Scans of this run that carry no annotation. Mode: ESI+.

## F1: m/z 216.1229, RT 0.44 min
92.050 44
109.076 38
133.078 58
158.076 35
167.003 46
173.106 100
174.104 49
174.988 39

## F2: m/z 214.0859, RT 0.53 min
84.963 5
133.981 4
142.065 8
142.985 5
154.067 8
186.053 22
187.062 4
204.066 24
214.086 100

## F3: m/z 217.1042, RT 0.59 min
133.077 6
157.088 5
158.078 10
173.108 22
192.106 5
198.091 13
215.090 5
215.127 100
217.103 28

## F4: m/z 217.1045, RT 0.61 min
92.051 5
93.057 4
107.060 4
108.069 3
109.078 6
110.061 3
133.078 12
158.082 6
159.091 3
173.105 18
174.104 5
198.105 6
215.091 10
215.129 100
217.103 11

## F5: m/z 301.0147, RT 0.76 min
108.070 9
182.061 20
184.074 9
185.081 7
186.089 31
210.054 46
210.092 39
211.058 5
212.105 22
213.110 7
221.060 7
238.084 100
239.088 26
256.095 11
282.075 52
283.078 13

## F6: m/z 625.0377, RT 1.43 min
475.993 2
477.990 4
540.005 10
558.016 3
622.029 100
623.032 17

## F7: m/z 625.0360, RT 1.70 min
477.989 3
540.006 10
558.017 3
622.029 100
623.032 17

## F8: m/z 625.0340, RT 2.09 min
475.992 2
477.988 4
540.006 10
558.017 4
622.029 100
623.032 17

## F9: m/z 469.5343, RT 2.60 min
108.043 5
124.086 5
156.012 9
198.053 5
204.045 12
279.091 13
301.075 6
317.038 12
335.047 25
336.053 9
353.058 23
354.063 5
355.049 5
371.070 100
372.074 10
373.068 11
375.066 5
393.966 5
455.984 5

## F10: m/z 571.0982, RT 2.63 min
226.024 2
293.013 16
294.016 2
301.072 100
302.075 14
303.070 5

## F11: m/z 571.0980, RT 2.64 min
226.026 2
293.013 16
294.015 2
301.072 100
302.075 14
303.070 5

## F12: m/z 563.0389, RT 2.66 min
108.045 2
156.011 16
271.030 9
272.035 2
279.090 6
293.013 100
294.015 13
295.011 6
311.023 5
344.999 6
363.008 12

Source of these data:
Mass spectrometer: impact
Preparation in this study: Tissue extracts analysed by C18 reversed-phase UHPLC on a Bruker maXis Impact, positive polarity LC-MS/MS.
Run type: standard
Method: C18 RP-UHPLC positive maXis Impact
Material: standard mix
Tags: SEED Grants, Mouse, Metabolomics, Vaginal Microbiome
Repository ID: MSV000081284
